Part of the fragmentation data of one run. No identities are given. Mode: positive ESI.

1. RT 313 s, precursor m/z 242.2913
#1 (98.9754,19)
#2 (113.9602,20)
#3 (133.0824,19)
#4 (145.1266,22)
#5 (162.1145,20)
#6 (162.9743,100)
#7 (163.9812,21)
#8 (176.8970,19)
#9 (180.9848,33)
#10 (189.1001,19)
#11 (204.1543,25)
#12 (216.0361,22)
#13 (217.1315,19)
#14 (226.1358,19)

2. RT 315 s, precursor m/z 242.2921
#1 (143.9896,9)
#2 (144.0397,9)
#3 (160.9858,9)
#4 (162.9733,100)
#5 (163.0785,9)
#6 (164.0126,14)
#7 (164.0764,11)
#8 (175.0298,9)
#9 (180.9802,12)
#10 (182.9889,11)
#11 (192.9673,10)
#12 (199.0011,9)
#13 (207.0103,12)
#14 (223.1313,11)

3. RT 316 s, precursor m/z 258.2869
#1 (103.0779,41)
#2 (107.0787,38)
#3 (109.1045,39)
#4 (162.9673,37)
#5 (179.9615,64)
#6 (189.1597,44)
#7 (197.1172,38)
#8 (197.9724,38)
#9 (199.0556,40)
#10 (206.9272,45)
#11 (219.0972,100)
#12 (223.1282,42)
#13 (232.9225,37)
#14 (256.2603,86)

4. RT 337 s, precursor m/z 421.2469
#1 (150.0908,61)
#2 (170.9310,62)
#3 (220.9312,100)
#4 (221.0555,95)
#5 (264.9693,63)
#6 (288.9207,60)
#7 (321.1534,78)
#8 (334.9242,61)
#9 (343.8745,63)
#10 (346.1777,61)
#11 (383.9967,61)
#12 (384.1527,63)
#13 (419.2436,81)
#14 (419.2787,67)

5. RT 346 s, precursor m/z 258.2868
#1 (133.0957,17)
#2 (143.0524,14)
#3 (165.1615,16)
#4 (176.1243,14)
#5 (189.1652,15)
#6 (210.0453,15)
#7 (214.9169,14)
#8 (215.0785,16)
#9 (218.9354,15)
#10 (219.0031,20)
#11 (224.9664,19)
#12 (233.0623,17)
#13 (256.2604,18)
#14 (256.3008,100)

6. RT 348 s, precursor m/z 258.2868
#1 (141.1594,20)
#2 (178.9476,22)
#3 (179.9649,31)
#4 (181.0861,20)
#5 (189.0781,17)
#6 (189.1664,19)
#7 (197.9727,24)
#8 (199.9839,19)
#9 (219.1008,21)
#10 (223.0277,19)
#11 (225.0475,18)
#12 (240.2642,18)
#13 (256.2604,88)
#14 (256.3005,100)

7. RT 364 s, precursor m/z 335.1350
#1 (121.0618,53)
#2 (162.1015,49)
#3 (170.0185,48)
#4 (207.0247,58)
#5 (231.0371,48)
#6 (233.1870,51)
#7 (250.9369,51)
#8 (251.0409,69)
#9 (256.2976,100)
#10 (258.2804,78)
#11 (273.9235,51)
#12 (290.2142,61)
#13 (306.9057,51)
#14 (321.2252,47)

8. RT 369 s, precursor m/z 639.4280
#1 (98.9196,85)
#2 (227.8713,66)
#3 (301.1654,64)
#4 (337.1306,60)
#5 (359.2025,61)
#6 (375.2164,57)
#7 (387.8587,85)
#8 (437.8614,60)
#9 (453.8856,64)
#10 (457.7737,70)
#11 (504.8615,60)
#12 (513.2814,84)
#13 (553.3021,100)
#14 (621.0607,70)

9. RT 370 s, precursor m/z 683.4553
#1 (160.9683,80)
#2 (200.0766,80)
#3 (217.9561,82)
#4 (226.9537,77)
#5 (243.9461,77)
#6 (261.1212,87)
#7 (297.9244,75)
#8 (323.2369,87)
#9 (326.0161,100)
#10 (356.9207,98)
#11 (516.2988,82)
#12 (616.1016,78)
#13 (635.9156,97)
#14 (680.2842,87)

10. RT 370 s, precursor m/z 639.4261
#1 (125.0626,72)
#2 (139.0696,80)
#3 (226.9503,67)
#4 (227.1272,73)
#5 (231.1069,72)
#6 (344.2322,68)
#7 (348.1576,73)
#8 (363.2582,67)
#9 (448.3822,80)
#10 (555.3007,72)
#11 (558.2636,88)
#12 (561.0746,100)
#13 (575.1401,85)
#14 (625.7528,78)

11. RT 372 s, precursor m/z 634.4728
#1 (147.9986,33)
#2 (193.9698,36)
#3 (227.9470,34)
#4 (232.1339,37)
#5 (286.1332,40)
#6 (288.9580,41)
#7 (301.1404,42)
#8 (314.9534,40)
#9 (362.9323,36)
#10 (430.9110,100)
#11 (453.0093,44)
#12 (491.2885,59)
#13 (567.1305,33)
#14 (617.4164,53)

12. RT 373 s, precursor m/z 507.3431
#1 (158.9646,85)
#2 (199.1318,95)
#3 (218.9092,84)
#4 (301.1370,85)
#5 (353.0546,100)
#6 (367.3247,75)
#7 (370.9729,77)
#8 (371.8743,79)
#9 (374.8471,75)
#10 (376.3939,80)
#11 (387.8398,82)
#12 (450.9865,90)
#13 (472.8176,79)
#14 (500.7654,90)

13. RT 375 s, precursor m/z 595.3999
#1 (162.9187,45)
#2 (171.0922,44)
#3 (200.0992,56)
#4 (271.1474,48)
#5 (304.1542,47)
#6 (313.6760,44)
#7 (317.2037,44)
#8 (319.2256,64)
#9 (447.4936,50)
#10 (509.2696,100)
#11 (516.9142,47)
#12 (519.0297,49)
#13 (554.0349,44)
#14 (592.4135,80)

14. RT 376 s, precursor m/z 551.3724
#1 (142.0594,57)
#2 (215.0949,54)
#3 (222.1992,70)
#4 (226.9475,55)
#5 (269.0312,59)
#6 (271.1561,98)
#7 (278.8907,54)
#8 (288.1535,61)
#9 (371.1764,55)
#10 (400.8350,59)
#11 (418.8753,100)
#12 (425.2229,88)
#13 (465.2422,67)
#14 (477.0992,54)

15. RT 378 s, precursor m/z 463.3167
#1 (171.0603,100)
#2 (186.0850,80)
#3 (188.0668,75)
#4 (188.9221,69)
#5 (199.0866,73)
#6 (208.9137,73)
#7 (241.1566,78)
#8 (246.0617,90)
#9 (321.2472,93)
#10 (337.1570,68)
#11 (377.2094,68)
#12 (393.0550,80)
#13 (415.6615,71)
#14 (433.9315,75)

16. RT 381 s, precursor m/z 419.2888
#1 (187.0770,73)
#2 (224.9575,71)
#3 (262.2446,80)
#4 (292.8683,68)
#5 (293.1339,80)
#6 (333.1644,79)
#7 (333.9262,96)
#8 (335.1854,75)
#9 (339.1364,70)
#10 (350.8997,95)
#11 (354.0197,79)
#12 (360.8455,91)
#13 (361.1253,100)
#14 (389.9038,70)

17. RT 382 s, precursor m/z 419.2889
#1 (140.0688,38)
#2 (241.1531,39)
#3 (253.0981,37)
#4 (263.1318,38)
#5 (282.9153,45)
#6 (319.2144,41)
#7 (333.1626,42)
#8 (341.2032,41)
#9 (350.8877,100)
#10 (353.8962,37)
#11 (355.2154,39)
#12 (359.9991,37)
#13 (378.9231,37)
#14 (395.3384,47)

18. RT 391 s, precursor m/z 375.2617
#1 (173.7895,54)
#2 (174.9906,52)
#3 (220.9349,100)
#4 (247.1180,52)
#5 (285.9816,52)
#6 (296.9086,58)
#7 (297.2426,51)
#8 (304.9740,59)
#9 (311.0378,74)
#10 (316.8849,52)
#11 (339.1663,56)
#12 (372.3812,55)
#13 (373.1490,54)
#14 (373.2088,61)

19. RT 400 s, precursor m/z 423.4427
#1 (140.1436,100)
#2 (155.1081,31)
#3 (233.1105,35)
#4 (240.1891,32)
#5 (287.9563,33)
#6 (288.9200,58)
#7 (323.2594,32)
#8 (333.6563,31)
#9 (385.1660,49)
#10 (387.2194,32)
#11 (392.0983,32)
#12 (421.2162,41)
#13 (421.3029,31)
#14 (421.3315,30)

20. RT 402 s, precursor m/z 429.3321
#1 (133.0864,39)
#2 (187.0739,40)
#3 (226.9538,100)
#4 (280.7242,36)
#5 (297.9408,36)
#6 (300.9164,45)
#7 (334.9448,35)
#8 (350.8954,56)
#9 (352.9564,50)
#10 (361.0604,38)
#11 (407.2265,34)
#12 (427.1530,38)
#13 (427.2552,43)
#14 (427.7455,38)

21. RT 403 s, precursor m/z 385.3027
#1 (123.0804,63)
#2 (146.9855,67)
#3 (197.0557,70)
#4 (207.9621,73)
#5 (223.1609,69)
#6 (251.0565,70)
#7 (259.7621,63)
#8 (295.9519,63)
#9 (307.2473,79)
#10 (308.0083,81)
#11 (309.9149,63)
#12 (324.3181,100)
#13 (366.0740,66)
#14 (383.1600,64)

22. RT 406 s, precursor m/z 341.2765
#1 (133.0625,51)
#2 (141.1356,53)
#3 (162.9668,51)
#4 (166.0839,46)
#5 (187.9056,44)
#6 (207.0992,100)
#7 (208.1058,44)
#8 (245.1536,53)
#9 (257.0940,44)
#10 (263.1060,54)
#11 (298.0548,47)
#12 (299.1864,47)
#13 (327.9414,48)
#14 (339.1938,57)

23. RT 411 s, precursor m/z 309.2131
#1 (123.1180,73)
#2 (137.1281,74)
#3 (158.9660,70)
#4 (163.0608,69)
#5 (165.9812,76)
#6 (221.1498,100)
#7 (242.8033,74)
#8 (252.9682,73)
#9 (270.1582,71)
#10 (287.1740,73)
#11 (297.8864,83)
#12 (306.1774,84)
#13 (307.0800,74)
#14 (307.2405,76)

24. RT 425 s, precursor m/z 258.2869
#1 (99.0762,53)
#2 (105.9347,51)
#3 (111.1138,49)
#4 (122.1021,47)
#5 (144.0589,50)
#6 (156.0470,53)
#7 (179.9833,46)
#8 (184.9977,50)
#9 (189.0423,50)
#10 (198.9745,45)
#11 (219.1010,100)
#12 (220.9427,48)
#13 (256.2580,45)
#14 (256.2873,54)

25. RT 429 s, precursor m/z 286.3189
#1 (111.1136,12)
#2 (133.0796,12)
#3 (135.0546,12)
#4 (149.1266,12)
#5 (188.0036,12)
#6 (191.0175,13)
#7 (200.0734,13)
#8 (201.1740,14)
#9 (216.9168,13)
#10 (220.9298,22)
#11 (269.2885,14)
#12 (281.1782,12)
#13 (284.2939,39)
#14 (284.3290,100)

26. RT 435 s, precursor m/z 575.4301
#1 (121.0643,98)
#2 (128.9544,77)
#3 (195.0888,77)
#4 (226.9524,76)
#5 (227.9625,85)
#6 (233.0843,100)
#7 (247.0181,73)
#8 (248.1330,82)
#9 (249.1404,77)
#10 (288.9288,81)
#11 (305.9170,82)
#12 (320.1817,100)
#13 (488.9140,76)
#14 (573.8578,82)

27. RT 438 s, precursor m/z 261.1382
#1 (100.9992,34)
#2 (133.9849,40)
#3 (141.1356,34)
#4 (162.9732,42)
#5 (178.9888,31)
#6 (200.1188,38)
#7 (201.0857,37)
#8 (207.9250,42)
#9 (216.0093,32)
#10 (219.0976,35)
#11 (222.0150,38)
#12 (258.2762,42)
#13 (259.1149,37)
#14 (259.2837,100)

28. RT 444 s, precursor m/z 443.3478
#1 (133.0870,82)
#2 (158.9649,91)
#3 (177.9893,75)
#4 (275.1082,100)
#5 (304.8910,77)
#6 (333.8909,86)
#7 (336.9236,91)
#8 (341.1490,95)
#9 (358.9888,75)
#10 (362.9252,84)
#11 (365.6604,81)
#12 (373.9120,82)
#13 (409.3318,86)
#14 (441.7623,93)

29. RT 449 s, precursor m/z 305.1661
#1 (117.0701,60)
#2 (134.9737,63)
#3 (160.9403,92)
#4 (188.9326,89)
#5 (216.0061,63)
#6 (243.1662,60)
#7 (256.9374,71)
#8 (259.1466,65)
#9 (275.1600,68)
#10 (276.1282,88)
#11 (283.1307,100)
#12 (285.1773,62)
#13 (289.9395,71)
#14 (303.1465,65)

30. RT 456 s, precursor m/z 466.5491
#1 (177.1164,100)
#2 (214.9255,100)
#3 (224.0869,78)
#4 (226.9464,91)
#5 (282.0490,96)
#6 (291.2291,80)
#7 (341.2549,80)
#8 (359.2785,89)
#9 (385.1779,84)
#10 (386.9388,91)
#11 (386.9897,96)
#12 (391.0133,87)
#13 (463.2829,91)
#14 (463.7857,89)

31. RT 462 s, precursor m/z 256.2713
#1 (102.0922,78)
#2 (107.0788,88)
#3 (150.9867,93)
#4 (160.9581,95)
#5 (177.1242,100)
#6 (187.1233,88)
#7 (189.1571,78)
#8 (203.8752,81)
#9 (204.1054,100)
#10 (206.1407,81)
#11 (212.8121,79)
#12 (219.2153,79)
#13 (225.7643,81)
#14 (245.0227,100)

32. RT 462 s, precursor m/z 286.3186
#1 (72.9121,39)
#2 (103.0740,50)
#3 (160.9657,43)
#4 (175.7838,35)
#5 (211.1083,46)
#6 (220.9338,40)
#7 (234.7335,50)
#8 (284.2639,40)
#9 (284.2892,100)
#10 (284.3330,39)

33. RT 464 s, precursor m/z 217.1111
#1 (80.0572,96)
#2 (145.1019,83)
#3 (148.0707,87)
#4 (149.1091,96)
#5 (155.0362,100)
#6 (156.0888,83)
#7 (163.0756,83)
#8 (171.0030,87)
#9 (174.1222,88)
#10 (178.9456,85)
#11 (186.9214,92)
#12 (202.1533,81)
#13 (210.0593,100)
#14 (215.1226,92)

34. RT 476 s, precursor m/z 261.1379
#1 (133.1026,32)
#2 (136.0858,33)
#3 (146.0002,29)
#4 (150.1270,33)
#5 (162.9742,34)
#6 (176.1427,32)
#7 (176.8805,43)
#8 (193.0778,31)
#9 (220.9306,38)
#10 (221.9732,30)
#11 (258.2733,51)
#12 (259.0716,38)
#13 (259.2042,30)
#14 (259.2812,100)

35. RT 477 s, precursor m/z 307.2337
#1 (69.9315,7)
#2 (123.0362,9)
#3 (152.9446,8)
#4 (162.9082,7)
#5 (184.8837,7)
#6 (225.8808,9)
#7 (230.9008,10)
#8 (263.1089,8)
#9 (263.8585,8)
#10 (266.1557,9)
#11 (291.1743,10)
#12 (305.1601,100)
#13 (305.2118,11)
#14 (305.2645,8)

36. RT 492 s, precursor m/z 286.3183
#1 (88.0382,28)
#2 (139.0132,22)
#3 (162.9693,21)
#4 (163.1447,24)
#5 (195.9678,22)
#6 (197.8166,21)
#7 (199.0633,24)
#8 (220.9335,100)
#9 (244.0268,25)
#10 (261.2401,21)
#11 (268.2997,51)
#12 (269.1810,21)
#13 (284.2961,45)
#14 (284.3309,27)

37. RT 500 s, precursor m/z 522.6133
#1 (160.1638,86)
#2 (188.0694,90)
#3 (252.8704,71)
#4 (259.1278,67)
#5 (288.9106,84)
#6 (307.2617,72)
#7 (319.0852,76)
#8 (345.2411,91)
#9 (390.2817,97)
#10 (414.2746,69)
#11 (437.2460,72)
#12 (442.2628,86)
#13 (482.1813,74)
#14 (520.5784,100)

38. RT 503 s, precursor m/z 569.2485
#1 (173.1001,33)
#2 (226.9495,100)
#3 (362.9251,42)
#4 (396.1466,31)
#5 (430.9149,71)
#6 (465.8371,25)
#7 (494.5673,26)
#8 (533.3240,25)
#9 (544.2870,27)
#10 (550.5574,25)
#11 (550.7137,25)
#12 (566.4861,26)
#13 (567.0357,32)
#14 (567.2822,28)

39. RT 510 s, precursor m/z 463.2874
#1 (107.0848,94)
#2 (185.1300,82)
#3 (231.1336,80)
#4 (235.1207,100)
#5 (242.2853,76)
#6 (261.1049,82)
#7 (302.2127,73)
#8 (345.2440,80)
#9 (356.1045,94)
#10 (384.1515,82)
#11 (395.9198,82)
#12 (398.8946,90)
#13 (420.1236,88)
#14 (430.7766,96)

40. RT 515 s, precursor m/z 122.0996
#1 (54.0475,7)
#2 (65.9713,5)
#3 (101.0171,6)
#4 (103.9560,13)
#5 (105.9521,6)
#6 (106.0647,11)
#7 (107.0736,11)
#8 (108.0800,5)
#9 (109.0194,5)
#10 (119.0011,7)
#11 (122.0956,100)

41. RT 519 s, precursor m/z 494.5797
#1 (156.9184,39)
#2 (177.1137,46)
#3 (181.2003,37)
#4 (220.9305,65)
#5 (226.9497,100)
#6 (240.0942,35)
#7 (257.0397,35)
#8 (270.3186,42)
#9 (288.9202,62)
#10 (330.2559,35)
#11 (356.8984,44)
#12 (373.2111,78)
#13 (417.8185,35)
#14 (455.2185,37)

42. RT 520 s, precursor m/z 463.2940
#1 (174.9562,72)
#2 (241.9667,68)
#3 (286.2844,75)
#4 (294.8541,74)
#5 (339.2063,72)
#6 (362.9205,66)
#7 (373.2109,100)
#8 (385.2452,70)
#9 (461.0463,68)
#10 (461.2804,66)
#11 (461.3369,75)

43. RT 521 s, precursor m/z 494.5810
#1 (107.9725,40)
#2 (220.9386,29)
#3 (226.9533,42)
#4 (249.1116,29)
#5 (270.3176,50)
#6 (288.9196,100)
#7 (356.9093,29)
#8 (385.2296,32)
#9 (424.8891,44)
#10 (425.1324,29)
#11 (438.9287,31)
#12 (439.1679,46)
#13 (460.2474,32)
#14 (473.3151,36)

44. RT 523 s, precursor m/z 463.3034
#1 (158.9746,83)
#2 (161.1325,64)
#3 (214.2491,59)
#4 (246.9802,100)
#5 (277.9469,69)
#6 (298.6738,93)
#7 (326.0557,73)
#8 (340.8800,61)
#9 (410.2133,66)
#10 (419.1867,71)
#11 (423.2552,68)
#12 (425.2640,76)
#13 (439.2793,66)
#14 (447.3672,61)

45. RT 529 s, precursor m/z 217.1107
#1 (118.9970,64)
#2 (122.8975,77)
#3 (129.0695,60)
#4 (133.9308,51)
#5 (134.0967,50)
#6 (145.9044,66)
#7 (160.8952,57)
#8 (173.9863,60)
#9 (180.1517,100)
#10 (184.1352,73)
#11 (204.1342,56)
#12 (215.0861,64)
#13 (215.1270,56)

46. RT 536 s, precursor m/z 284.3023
#1 (109.1007,87)
#2 (163.1653,89)
#3 (200.2007,84)
#4 (228.2297,78)
#5 (247.2496,80)
#6 (254.8526,100)
#7 (282.2802,76)

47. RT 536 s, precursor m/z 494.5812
#1 (158.9631,72)
#2 (192.0289,100)
#3 (198.9130,78)
#4 (226.9445,76)
#5 (268.2973,76)
#6 (270.3125,84)
#7 (282.9171,71)
#8 (288.9228,88)
#9 (299.1525,67)
#10 (343.2216,84)
#11 (365.2187,79)
#12 (369.1355,93)
#13 (387.2799,79)
#14 (482.8945,79)

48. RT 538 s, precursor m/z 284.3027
#1 (88.8712,85)
#2 (109.1046,67)
#3 (113.1348,61)
#4 (133.0085,73)
#5 (135.1194,61)
#6 (177.1596,62)
#7 (198.1862,66)
#8 (200.2002,61)
#9 (203.0320,66)
#10 (229.7833,67)
#11 (239.2559,72)
#12 (243.2285,63)
#13 (265.1631,61)
#14 (282.2785,100)

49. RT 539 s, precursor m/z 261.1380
#1 (109.8895,61)
#2 (172.0040,66)
#3 (180.9507,53)
#4 (183.0531,53)
#5 (185.1271,61)
#6 (186.0354,59)
#7 (205.1271,66)
#8 (219.1014,100)
#9 (221.1267,73)
#10 (235.8840,57)
#11 (257.8789,60)
#12 (258.1283,69)
#13 (259.1176,53)
#14 (259.2768,63)

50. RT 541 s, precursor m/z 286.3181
#1 (111.1179,4)
#2 (131.9684,3)
#3 (144.1090,4)
#4 (195.8758,4)
#5 (208.1804,4)
#6 (214.1644,3)
#7 (215.0507,3)
#8 (217.0782,3)
#9 (217.1221,3)
#10 (220.9353,8)
#11 (227.9135,3)
#12 (231.9140,3)
#13 (283.7809,3)
#14 (284.2931,100)

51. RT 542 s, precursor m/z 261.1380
#1 (45.9193,31)
#2 (148.1174,31)
#3 (179.1754,34)
#4 (180.9488,31)
#5 (181.1068,35)
#6 (193.0867,33)
#7 (199.1348,31)
#8 (219.0947,40)
#9 (241.1968,33)
#10 (244.9796,42)
#11 (258.2752,37)
#12 (259.0820,29)
#13 (259.1102,64)
#14 (259.2796,100)

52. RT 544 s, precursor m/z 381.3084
#1 (109.1013,86)
#2 (135.0477,75)
#3 (150.1367,75)
#4 (165.1619,93)
#5 (226.0453,77)
#6 (240.2081,96)
#7 (269.2036,80)
#8 (281.8561,93)
#9 (287.2851,100)
#10 (301.1516,86)
#11 (311.1284,77)
#12 (338.3418,88)
#13 (353.8772,79)
#14 (365.3390,77)

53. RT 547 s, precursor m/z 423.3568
#1 (205.0993,38)
#2 (216.9232,35)
#3 (220.9337,49)
#4 (241.2090,35)
#5 (262.7544,47)
#6 (288.9220,100)
#7 (295.1965,37)
#8 (310.8833,41)
#9 (331.2153,35)
#10 (360.2224,38)
#11 (389.1187,59)
#12 (420.2878,37)
#13 (420.3326,38)
#14 (421.3289,40)

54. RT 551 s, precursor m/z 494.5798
#1 (135.0501,59)
#2 (201.0037,51)
#3 (203.9093,49)
#4 (226.9542,63)
#5 (288.9178,100)
#6 (294.9445,49)
#7 (295.1685,59)
#8 (301.1691,49)
#9 (350.9034,49)
#10 (381.3001,92)
#11 (383.2982,57)
#12 (438.2408,50)
#13 (463.2668,62)
#14 (492.5461,63)

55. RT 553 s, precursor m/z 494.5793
#1 (158.9680,59)
#2 (226.9485,100)
#3 (242.2850,64)
#4 (270.3183,74)
#5 (288.9238,56)
#6 (314.9803,77)
#7 (381.2892,58)
#8 (389.2586,58)
#9 (429.2737,59)
#10 (438.2397,60)
#11 (440.1542,60)
#12 (464.2857,74)
#13 (492.3030,60)
#14 (492.5592,62)

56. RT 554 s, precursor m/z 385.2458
#1 (109.1024,43)
#2 (119.0835,42)
#3 (122.8706,44)
#4 (177.1266,42)
#5 (258.2372,43)
#6 (283.2409,46)
#7 (287.1315,60)
#8 (288.1187,47)
#9 (324.3305,52)
#10 (324.8843,49)
#11 (382.4375,76)
#12 (383.2804,100)
#13 (383.3648,82)
#14 (383.4440,79)

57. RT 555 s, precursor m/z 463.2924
#1 (109.0878,29)
#2 (177.1187,38)
#3 (232.9557,35)
#4 (242.2852,35)
#5 (243.1162,35)
#6 (332.3492,31)
#7 (335.6519,33)
#8 (376.9569,32)
#9 (385.2318,38)
#10 (406.2312,35)
#11 (422.2680,29)
#12 (430.0580,32)
#13 (443.2794,32)
#14 (463.2900,100)

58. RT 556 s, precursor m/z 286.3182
#1 (111.1223,39)
#2 (144.1068,45)
#3 (148.9809,39)
#4 (157.0981,40)
#5 (192.8239,39)
#6 (202.9812,45)
#7 (203.8641,35)
#8 (215.8837,41)
#9 (217.0960,50)
#10 (220.9341,45)
#11 (233.1356,41)
#12 (269.2302,42)
#13 (276.1849,46)
#14 (284.2939,100)

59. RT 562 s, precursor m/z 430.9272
#1 (128.1465,7)
#2 (132.1060,7)
#3 (158.9640,30)
#4 (173.1369,7)
#5 (226.9505,100)
#6 (279.9159,8)
#7 (287.0970,8)
#8 (362.9287,8)
#9 (376.7226,7)
#10 (389.2055,8)
#11 (429.1514,9)
#12 (429.1635,7)
#13 (429.1747,14)
#14 (429.3144,17)

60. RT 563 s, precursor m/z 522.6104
#1 (115.1146,45)
#2 (164.9470,42)
#3 (203.1119,49)
#4 (239.1118,53)
#5 (270.3123,100)
#6 (291.1208,44)
#7 (320.8576,91)
#8 (351.1615,42)
#9 (459.9878,50)
#10 (476.7646,46)
#11 (479.2728,66)
#12 (488.8170,45)
#13 (520.3186,68)
#14 (520.5717,56)

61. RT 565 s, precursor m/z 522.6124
#1 (158.9674,57)
#2 (214.1475,58)
#3 (243.1887,65)
#4 (243.9373,59)
#5 (270.3101,85)
#6 (320.8583,60)
#7 (362.9404,54)
#8 (385.8949,96)
#9 (388.8557,88)
#10 (481.5400,52)
#11 (506.3760,54)
#12 (520.3251,100)
#13 (520.5845,76)
#14 (520.8277,64)

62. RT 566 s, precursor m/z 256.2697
#1 (97.0990,91)
#2 (107.0437,70)
#3 (113.1327,67)
#4 (127.1118,70)
#5 (134.9390,100)
#6 (175.1483,84)
#7 (176.1058,65)
#8 (177.1268,61)
#9 (191.1798,63)
#10 (214.0099,81)
#11 (215.0390,68)
#12 (215.1411,84)
#13 (237.1823,68)

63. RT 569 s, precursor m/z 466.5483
#1 (113.1287,67)
#2 (175.9556,77)
#3 (187.1535,71)
#4 (226.9503,62)
#5 (265.9634,72)
#6 (283.1789,58)
#7 (297.1384,68)
#8 (406.1441,57)
#9 (409.2093,91)
#10 (422.3510,65)
#11 (422.9566,59)
#12 (459.1640,61)
#13 (463.7888,100)
#14 (464.7663,61)

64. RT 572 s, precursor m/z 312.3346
#1 (186.0687,58)
#2 (197.0254,100)
#3 (228.2325,58)
#4 (236.8304,63)
#5 (239.1486,57)
#6 (242.8408,60)
#7 (242.9277,61)
#8 (267.1215,54)
#9 (268.8907,66)
#10 (269.1487,63)
#11 (272.8773,61)
#12 (283.1748,67)
#13 (286.1331,87)
#14 (310.3116,97)

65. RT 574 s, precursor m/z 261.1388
#1 (178.1270,37)
#2 (180.1034,40)
#3 (182.9351,53)
#4 (185.0950,42)
#5 (219.0939,40)
#6 (241.2767,49)
#7 (252.9429,45)
#8 (258.2760,45)
#9 (259.0752,37)
#10 (259.1130,30)
#11 (259.1532,100)
#12 (259.2173,47)
#13 (259.2783,33)

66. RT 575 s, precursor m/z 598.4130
#1 (173.0764,17)
#2 (202.1002,18)
#3 (226.9513,23)
#4 (232.1337,17)
#5 (311.0866,15)
#6 (430.9223,19)
#7 (529.3458,15)
#8 (531.2617,16)
#9 (531.4085,16)
#10 (588.3990,15)
#11 (594.4091,16)
#12 (595.1969,24)
#13 (595.3781,100)
#14 (596.3851,26)

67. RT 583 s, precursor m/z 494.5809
#1 (48.0625,16)
#2 (226.9488,100)
#3 (288.9237,40)
#4 (290.9198,17)
#5 (294.9443,20)
#6 (362.9261,19)
#7 (375.7789,17)
#8 (380.8229,16)
#9 (453.7741,30)
#10 (463.0043,16)
#11 (471.8427,21)
#12 (479.3517,18)
#13 (492.2980,19)
#14 (492.5550,70)

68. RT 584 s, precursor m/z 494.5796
#1 (110.0002,18)
#2 (157.0977,18)
#3 (220.1827,18)
#4 (226.9507,100)
#5 (243.2870,18)
#6 (270.3174,28)
#7 (288.9183,77)
#8 (356.9388,26)
#9 (362.9257,25)
#10 (411.2934,20)
#11 (423.7294,21)
#12 (453.7836,43)
#13 (492.5466,59)
#14 (492.7970,19)

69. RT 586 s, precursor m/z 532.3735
#1 (158.9594,18)
#2 (226.9525,21)
#3 (240.9676,16)
#4 (319.1951,17)
#5 (358.2653,15)
#6 (407.1549,18)
#7 (453.7817,18)
#8 (471.8379,17)
#9 (521.8555,15)
#10 (529.8077,18)
#11 (529.8807,25)
#12 (530.3121,21)
#13 (530.3823,37)
#14 (530.5269,100)

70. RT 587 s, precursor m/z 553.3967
#1 (158.9645,33)
#2 (188.1048,19)
#3 (243.9398,19)
#4 (270.8588,18)
#5 (274.2036,19)
#6 (411.1084,19)
#7 (430.9216,39)
#8 (508.5445,23)
#9 (548.3290,26)
#10 (550.6128,31)
#11 (551.2871,30)
#12 (551.3550,100)
#13 (551.6353,35)
#14 (551.8305,41)

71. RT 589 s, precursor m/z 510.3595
#1 (147.0365,10)
#2 (226.9485,12)
#3 (284.2932,10)
#4 (306.8935,17)
#5 (380.7894,8)
#6 (453.7946,8)
#7 (499.3547,15)
#8 (499.8602,11)
#9 (507.3150,19)
#10 (508.2714,9)
#11 (508.3304,9)
#12 (508.3908,14)
#13 (508.5480,100)
#14 (508.5709,84)

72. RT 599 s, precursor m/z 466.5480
#1 (173.9836,24)
#2 (184.8897,25)
#3 (188.0994,25)
#4 (226.9547,55)
#5 (250.7227,26)
#6 (265.9600,33)
#7 (270.8654,27)
#8 (380.7076,27)
#9 (432.2742,25)
#10 (459.3514,26)
#11 (463.2757,42)
#12 (463.7639,30)
#13 (463.7903,45)
#14 (464.2974,100)

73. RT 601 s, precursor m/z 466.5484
#1 (111.1158,36)
#2 (128.9517,38)
#3 (184.8881,100)
#4 (226.9498,38)
#5 (311.9224,38)
#6 (312.8546,47)
#7 (424.2831,38)
#8 (437.2245,38)
#9 (452.3647,40)
#10 (463.2751,87)
#11 (463.3568,67)
#12 (463.7772,56)
#13 (464.3004,76)
#14 (464.3558,38)

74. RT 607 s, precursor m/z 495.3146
#1 (206.9764,37)
#2 (226.9522,79)
#3 (234.1093,37)
#4 (271.9544,40)
#5 (327.0847,40)
#6 (362.9236,100)
#7 (376.0040,38)
#8 (413.2629,61)
#9 (414.2707,43)
#10 (415.2641,48)
#11 (455.4614,39)
#12 (492.5455,76)
#13 (493.2494,58)
#14 (493.5413,38)

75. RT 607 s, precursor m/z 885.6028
#1 (226.9491,3)
#2 (301.1368,2)
#3 (362.9229,2)
#4 (413.2666,28)
#5 (414.2679,11)
#6 (430.9215,1)
#7 (492.5442,2)
#8 (494.5643,14)
#9 (495.3006,100)
#10 (495.5674,8)
#11 (496.3037,32)
#12 (496.5714,1)
#13 (497.3031,6)
#14 (498.3120,1)

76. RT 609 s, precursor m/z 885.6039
#1 (226.9501,6)
#2 (301.1526,6)
#3 (320.8695,7)
#4 (362.9176,8)
#5 (413.2689,44)
#6 (414.2734,16)
#7 (454.8588,5)
#8 (492.5403,6)
#9 (494.5638,49)
#10 (495.3010,100)
#11 (495.5709,30)
#12 (496.3033,46)
#13 (496.5700,9)
#14 (497.3091,16)

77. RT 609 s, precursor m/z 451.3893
#1 (134.9325,3)
#2 (149.0273,4)
#3 (165.1673,3)
#4 (189.0150,6)
#5 (193.1145,4)
#6 (225.1254,4)
#7 (347.3158,4)
#8 (371.1614,6)
#9 (413.2661,100)
#10 (414.2687,14)
#11 (428.2128,4)
#12 (448.2778,4)
#13 (449.2560,4)
#14 (449.2855,5)

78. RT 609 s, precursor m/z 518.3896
#1 (226.9497,18)
#2 (270.3172,19)
#3 (305.1293,41)
#4 (361.1921,43)
#5 (362.2006,25)
#6 (413.2705,22)
#7 (426.8177,18)
#8 (451.3781,100)
#9 (451.4650,23)
#10 (452.3755,26)
#11 (468.0871,22)
#12 (473.3240,34)
#13 (474.3110,53)
#14 (516.3089,18)

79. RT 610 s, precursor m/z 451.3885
#1 (173.0245,4)
#2 (218.9244,5)
#3 (219.0540,4)
#4 (337.8706,5)
#5 (343.1335,4)
#6 (371.7638,5)
#7 (373.3466,4)
#8 (393.2174,4)
#9 (413.2662,100)
#10 (414.2717,19)
#11 (419.0573,5)
#12 (419.7636,4)
#13 (448.3834,4)
#14 (449.1994,6)

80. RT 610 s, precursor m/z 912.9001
#1 (130.0008,7)
#2 (226.9509,13)
#3 (294.9404,7)
#4 (303.0797,7)
#5 (400.8117,7)
#6 (425.3636,8)
#7 (513.9510,9)
#8 (522.5958,100)
#9 (522.6662,8)
#10 (523.6003,40)
#11 (524.6051,8)
#12 (706.8018,12)
#13 (711.3703,9)
#14 (718.7042,7)

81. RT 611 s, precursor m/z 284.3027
#1 (54.9528,92)
#2 (128.9613,79)
#3 (155.1820,89)
#4 (158.8922,79)
#5 (171.0796,77)
#6 (195.1418,74)
#7 (196.0855,94)
#8 (196.2499,100)
#9 (222.0097,85)
#10 (239.1552,74)
#11 (247.2656,92)
#12 (264.2380,91)
#13 (267.2782,81)
#14 (282.2067,74)

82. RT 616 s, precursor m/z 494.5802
#1 (158.9613,17)
#2 (202.1053,13)
#3 (226.2486,10)
#4 (226.9522,100)
#5 (235.1281,10)
#6 (242.2806,13)
#7 (288.9232,12)
#8 (362.9309,13)
#9 (382.8300,10)
#10 (451.2726,10)
#11 (453.3128,10)
#12 (453.7911,20)
#13 (464.2817,10)
#14 (492.5488,60)

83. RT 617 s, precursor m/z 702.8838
#1 (158.9632,17)
#2 (226.9517,54)
#3 (294.9343,10)
#4 (362.9236,37)
#5 (430.9131,100)
#6 (431.9161,20)
#7 (498.9021,31)
#8 (499.9020,11)
#9 (566.8867,25)
#10 (634.8711,20)
#11 (698.9460,12)
#12 (699.4064,9)
#13 (700.4567,10)
#14 (702.8774,13)

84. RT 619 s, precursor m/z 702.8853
#1 (158.9620,20)
#2 (226.9512,61)
#3 (242.9272,13)
#4 (362.9236,27)
#5 (363.9259,11)
#6 (430.9131,100)
#7 (431.9188,22)
#8 (498.9012,32)
#9 (499.9050,12)
#10 (500.9101,12)
#11 (566.8896,28)
#12 (634.8817,10)
#13 (699.4789,10)
#14 (700.4229,14)

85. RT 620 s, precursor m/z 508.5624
#1 (158.9582,63)
#2 (226.9517,64)
#3 (256.2596,100)
#4 (284.2938,59)
#5 (306.8912,73)
#6 (326.9940,42)
#7 (327.2028,45)
#8 (337.8511,44)
#9 (360.3276,43)
#10 (376.3510,44)
#11 (442.8682,61)
#12 (451.7935,56)
#13 (460.2239,45)
#14 (488.6750,45)

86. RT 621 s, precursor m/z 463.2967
#1 (158.9650,52)
#2 (184.8892,49)
#3 (226.9522,100)
#4 (310.2375,47)
#5 (326.8752,63)
#6 (346.7956,63)
#7 (378.1137,56)
#8 (387.1811,49)
#9 (403.2326,66)
#10 (421.2633,69)
#11 (421.3194,56)
#12 (423.1606,51)
#13 (460.7853,51)
#14 (461.4721,74)

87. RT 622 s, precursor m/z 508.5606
#1 (99.1138,45)
#2 (183.1182,43)
#3 (200.9501,57)
#4 (226.9446,100)
#5 (271.8259,47)
#6 (285.3052,45)
#7 (296.3289,46)
#8 (421.2100,41)
#9 (442.8674,49)
#10 (443.8754,41)
#11 (457.2803,54)
#12 (466.5154,47)
#13 (505.3284,66)
#14 (506.5636,42)

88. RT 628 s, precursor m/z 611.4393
#1 (122.0942,36)
#2 (163.0353,37)
#3 (226.9471,100)
#4 (243.1817,48)
#5 (243.9427,36)
#6 (261.0662,49)
#7 (306.8846,38)
#8 (311.9483,50)
#9 (336.8239,46)
#10 (352.8036,37)
#11 (439.7294,36)
#12 (453.9409,39)
#13 (507.3333,36)
#14 (595.4100,39)

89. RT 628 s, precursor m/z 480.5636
#1 (185.8838,51)
#2 (242.2848,47)
#3 (256.2934,68)
#4 (270.0927,53)
#5 (277.9072,55)
#6 (319.8568,74)
#7 (342.9184,47)
#8 (342.9516,53)
#9 (441.3020,71)
#10 (442.3076,74)
#11 (450.2676,90)
#12 (462.2861,57)
#13 (478.2466,50)
#14 (478.3141,100)

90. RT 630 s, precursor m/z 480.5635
#1 (161.1325,83)
#2 (222.9828,79)
#3 (255.1351,75)
#4 (276.1517,77)
#5 (282.7661,96)
#6 (295.2063,100)
#7 (315.1721,83)
#8 (326.2209,77)
#9 (418.3435,79)
#10 (442.3003,83)
#11 (446.0672,83)
#12 (450.7411,91)
#13 (455.6986,85)
#14 (478.4869,75)

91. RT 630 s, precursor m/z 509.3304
#1 (152.9965,24)
#2 (155.1408,25)
#3 (185.1520,25)
#4 (200.1047,27)
#5 (226.9520,41)
#6 (256.2557,39)
#7 (256.3001,26)
#8 (257.2664,24)
#9 (284.2939,43)
#10 (306.8943,48)
#11 (340.3546,24)
#12 (506.5663,34)
#13 (507.3260,100)
#14 (507.8201,29)

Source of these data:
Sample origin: Cyanobacteria
Mass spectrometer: maXis
Preparation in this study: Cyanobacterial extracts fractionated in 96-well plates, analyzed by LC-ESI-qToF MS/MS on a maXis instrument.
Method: LC-ESI-qToF MS/MS, maXis
Project: Cyanobacteria
MassIVE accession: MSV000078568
